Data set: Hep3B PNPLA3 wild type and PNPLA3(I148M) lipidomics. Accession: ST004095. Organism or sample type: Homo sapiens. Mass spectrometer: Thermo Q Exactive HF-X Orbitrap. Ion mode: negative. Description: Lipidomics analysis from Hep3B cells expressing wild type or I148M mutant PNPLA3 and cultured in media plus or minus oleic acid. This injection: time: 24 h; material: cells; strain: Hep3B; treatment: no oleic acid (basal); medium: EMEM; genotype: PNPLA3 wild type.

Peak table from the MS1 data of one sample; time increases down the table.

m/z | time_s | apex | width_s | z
249.035 | 1294 | 1.2e5 | 18 | -
959.829 | 1294 | 4.8e4 | 5 | -
312.888 | 1294 | 4.0e4 | 29 | -
472.917 | 1294 | 3.9e4 | 30 | -
650.868 | 1294 | 3.6e4 | 25 | -
248.888 | 1294 | 1.6e5 | 18 | -
296.893 | 1294 | 1.1e5 | 17 | -
248.980 | 1294 | 7.6e4 | 15 | -
582.881 | 1294 | 6.5e4 | 29 | -
386.940 | 1294 | 6.1e4 | 14 | -
392.956 | 1294 | 5.4e4 | 14 | -
376.904 | 1294 | 5.2e4 | 15 | -
308.916 | 1295 | 7.4e4 | 15 | -
606.947 | 1295 | 7.3e4 | 28 | -
248.927 | 1295 | 5.0e4 | 12 | -
528.931 | 1295 | 4.6e4 | 11 | -
556.881 | 1295 | 4.2e4 | 27 | -
503.936 | 1295 | 3.6e4 | 22 | -
280.898 | 1296 | 7.0e4 | 15 | -
469.913 | 1296 | 5.9e4 | 25 | -
751.717 | 1297 | 4.3e4 | 24 | -
657.474 | 1297 | 3.9e4 | 20 | -
503.882 | 1297 | 3.7e4 | 16 | -
458.868 | 1297 | 3.5e4 | 12 | -
656.885 | 1298 | 1.8e5 | 25 | -
538.960 | 1298 | 1.2e5 | 15 | -
436.950 | 1298 | 1.1e5 | 44 | -
410.952 | 1298 | 7.8e4 | 17 | -
214.438 | 1298 | 7.5e4 | 19 | -
367.961 | 1298 | 5.9e4 | 15 | -
248.936 | 1298 | 5.8e4 | 7 | -
364.880 | 1298 | 5.1e4 | 23 | -
696.658 | 1298 | 4.9e4 | 19 | -
248.988 | 1298 | 4.6e4 | 17 | -
351.987 | 1298 | 3.8e4 | 10 | -
442.894 | 1299 | 1.2e5 | 28 | -
248.892 | 1299 | 1.1e5 | 6 | -
667.625 | 1299 | 1.1e5 | 25 | -
612.565 | 1299 | 9.3e4 | 25 | -
250.109 | 1299 | 8.8e4 | 6 | -
352.988 | 1299 | 5.4e4 | 11 | -
674.935 | 1299 | 5.0e4 | 26 | -
640.912 | 1299 | 4.9e4 | 11 | -
444.891 | 1299 | 4.1e4 | 15 | -
557.503 | 1299 | 3.7e4 | 8 | -
498.916 | 1299 | 3.7e4 | 14 | -
504.937 | 1300 | 3.4e5 | 13 | 1
555.499 | 1300 | 3.3e5 | 29 | -
499.436 | 1300 | 3.0e5 | 58 | -
274.977 | 1300 | 2.7e5 | 24 | -
536.884 | 1300 | 1.8e5 | 27 | -
206.942 | 1300 | 5.9e4 | 29 | -
471.404 | 1300 | 5.7e4 | 9 | -
460.944 | 1300 | 4.4e4 | 13 | -
299.259 | 1300 | 4.3e4 | 29 | -
792.860 | 1300 | 3.9e4 | 5 | -
300.975 | 1301 | 1.8e5 | 309 | -
572.925 | 1301 | 5.9e4 | 26 | -
273.981 | 1301 | 5.8e4 | 26 | -
468.897 | 1302 | 1.1e5 | 35 | -
604.872 | 1302 | 7.1e4 | 28 | -
907.798 | 1304 | 9.2e4 | 4 | -
225.897 | 1304 | 4.1e4 | 29 | -
317.951 | 1305 | 6.5e4 | 25 | -
362.941 | 1306 | 7.1e4 | 15 | -
404.929 | 1307 | 5.7e4 | 14 | -
973.844 | 1308 | 4.3e4 | 4 | 1
677.682 | 1309 | 1.4e5 | 33 | -
1123.936 | 1309 | 3.9e4 | 12 | 1
643.534 | 1309 | 3.6e4 | 15 | -
509.494 | 1309 | 2.7e5 | 39 | -
241.996 | 1309 | 1.7e5 | 9 | -
482.466 | 1309 | 1.1e5 | 110 | 1
454.435 | 1309 | 9.5e4 | 38 | -
559.440 | 1309 | 8.2e4 | 20 | -
761.776 | 1309 | 7.4e4 | 14 | 1
498.153 | 1309 | 7.3e4 | 19 | 1
435.894 | 1309 | 6.9e4 | 32 | -
242.995 | 1309 | 6.6e4 | 11 | -
789.807 | 1309 | 5.7e4 | 24 | -
580.576 | 1309 | 5.4e4 | 22 | -
767.750 | 1309 | 4.8e4 | 12 | 1
465.431 | 1309 | 4.7e4 | 10 | -
485.000 | 1310 | 2.0e5 | 15 | -
325.184 | 1310 | 1.7e5 | 237 | -
248.890 | 1310 | 8.2e4 | 6 | -
521.913 | 1310 | 8.1e4 | 4 | -
567.537 | 1310 | 4.9e4 | 20 | -
329.233 | 1310 | 4.3e4 | 97 | -
418.959 | 1310 | 3.9e4 | 6 | -
495.479 | 1311 | 2.6e5 | 201 | 1
523.510 | 1311 | 2.2e5 | 19 | 1
311.169 | 1311 | 2.2e5 | 254 | 1
537.525 | 1311 | 2.1e5 | 25 | 1
565.557 | 1311 | 1.7e5 | 16 | 1
593.588 | 1311 | 1.7e5 | 15 | 1
470.972 | 1311 | 1.4e5 | 17 | -
374.907 | 1311 | 1.4e5 | 18 | -
691.698 | 1311 | 1.3e5 | 14 | -
678.686 | 1311 | 7.6e4 | 19 | -
747.760 | 1311 | 6.5e4 | 17 | 1
587.472 | 1311 | 5.9e4 | 22 | 1
775.791 | 1311 | 5.5e4 | 14 | 1
608.607 | 1311 | 4.8e4 | 16 | -
324.969 | 1311 | 4.6e4 | 6 | -
739.719 | 1311 | 4.1e4 | 13 | -
575.435 | 1311 | 3.9e4 | 11 | -
707.692 | 1311 | 3.6e4 | 11 | 1
795.781 | 1311 | 3.5e4 | 12 | -
481.463 | 1312 | 3.4e5 | 202 | -
551.541 | 1312 | 1.6e5 | 14 | -
705.713 | 1312 | 1.3e5 | 15 | 1
579.572 | 1312 | 1.2e5 | 16 | -
468.450 | 1312 | 1.1e5 | 14 | 1
510.497 | 1312 | 1.1e5 | 17 | 1
719.729 | 1312 | 8.7e4 | 16 | 1
615.503 | 1312 | 5.0e4 | 20 | -
733.744 | 1313 | 9.3e4 | 14 | 1
663.666 | 1313 | 9.1e4 | 109 | -
803.823 | 1313 | 4.3e4 | 10 | -
334.997 | 1314 | 1.8e5 | 32 | 1
402.985 | 1314 | 1.7e5 | 34 | 1
455.411 | 1314 | 9.1e4 | 21 | 1
486.996 | 1314 | 8.3e4 | 14 | 1
692.701 | 1314 | 6.8e4 | 13 | -
539.505 | 1314 | 5.8e4 | 24 | -
412.388 | 1314 | 4.9e4 | 16 | -
439.888 | 1314 | 4.6e4 | 20 | -
486.003 | 1314 | 4.1e4 | 11 | -
595.568 | 1314 | 4.1e4 | 14 | -
790.811 | 1314 | 3.6e4 | 17 | -
623.599 | 1314 | 3.6e4 | 13 | -
1013.877 | 1315 | 7.4e4 | 4 | -
556.881 | 1315 | 3.9e4 | 17 | -
333.938 | 1316 | 6.5e4 | 24 | -
582.880 | 1316 | 5.4e4 | 11 | -
464.955 | 1316 | 4.5e4 | 13 | -
536.884 | 1316 | 1.6e5 | 17 | -
204.970 | 1316 | 9.3e4 | 17 | -
674.935 | 1316 | 7.2e4 | 13 | -
522.915 | 1316 | 5.0e4 | 17 | -
520.887 | 1316 | 3.7e4 | 11 | -
621.475 | 1316 | 3.7e4 | 13 | -
214.442 | 1317 | 6.3e4 | 15 | -
537.901 | 1317 | 4.1e4 | 10 | -
503.936 | 1317 | 3.8e4 | 14 | -
249.032 | 1318 | 1.3e5 | 11 | -
498.915 | 1318 | 4.5e4 | 15 | -
688.958 | 1318 | 3.7e4 | 36 | -
248.889 | 1319 | 1.3e5 | 13 | -
286.027 | 1319 | 1.3e5 | 36 | -
296.893 | 1319 | 1.1e5 | 11 | -
248.948 | 1319 | 9.9e4 | 19 | -
249.036 | 1319 | 8.4e4 | 16 | -
348.954 | 1319 | 7.9e4 | 32 | -
410.952 | 1319 | 7.4e4 | 42 | -
248.941 | 1319 | 6.1e4 | 14 | -
250.109 | 1319 | 5.9e4 | 16 | -
247.820 | 1319 | 5.7e4 | 11 | -
640.912 | 1319 | 4.6e4 | 39 | -
352.988 | 1319 | 4.2e4 | 17 | -
248.975 | 1320 | 1.2e5 | 13 | -
248.885 | 1320 | 1.1e5 | 21 | -
578.869 | 1320 | 7.3e4 | 13 | -
273.981 | 1320 | 6.6e4 | 39 | -
430.069 | 1320 | 6.2e4 | 35 | -
606.948 | 1321 | 8.8e4 | 48 | -
248.985 | 1321 | 4.5e4 | 9 | -
274.977 | 1322 | 2.6e5 | 41 | -
364.880 | 1322 | 5.4e4 | 17 | -
272.019 | 1322 | 4.3e4 | 19 | -
460.944 | 1322 | 4.2e4 | 46 | -
504.937 | 1323 | 2.8e5 | 17 | -
250.981 | 1323 | 4.2e4 | 32 | -
546.927 | 1323 | 4.0e4 | 28 | -
369.965 | 1323 | 4.8e4 | 11 | -
367.961 | 1323 | 4.5e4 | 15 | -
724.689 | 1324 | 4.5e4 | 47 | -
248.980 | 1324 | 3.9e4 | 6 | -
214.438 | 1325 | 6.8e4 | 18 | -
716.616 | 1328 | 4.6e4 | 27 | -
407.169 | 1330 | 4.5e4 | 29 | -
762.779 | 1330 | 3.7e4 | 48 | -
778.637 | 1331 | 4.1e4 | 12 | -
1096.857 | 1331 | 3.6e4 | 15 | -
742.633 | 1331 | 4.2e4 | 25 | -
811.583 | 1331 | 4.1e4 | 19 | 1
797.603 | 1332 | 3.4e5 | 12 | -
814.601 | 1332 | 3.0e5 | 13 | -
859.588 | 1332 | 2.0e5 | 14 | 1
843.593 | 1332 | 9.3e4 | 16 | -
840.622 | 1333 | 3.9e4 | 11 | 1
569.495 | 1333 | 3.5e4 | 14 | -
214.441 | 1335 | 4.6e4 | 5 | -
444.891 | 1335 | 4.0e4 | 31 | -
512.879 | 1335 | 3.7e4 | 18 | -
615.503 | 1335 | 3.6e4 | 10 | -
531.409 | 1336 | 7.8e4 | 7 | -
775.791 | 1336 | 6.6e4 | 17 | -
469.913 | 1336 | 4.7e4 | 16 | -
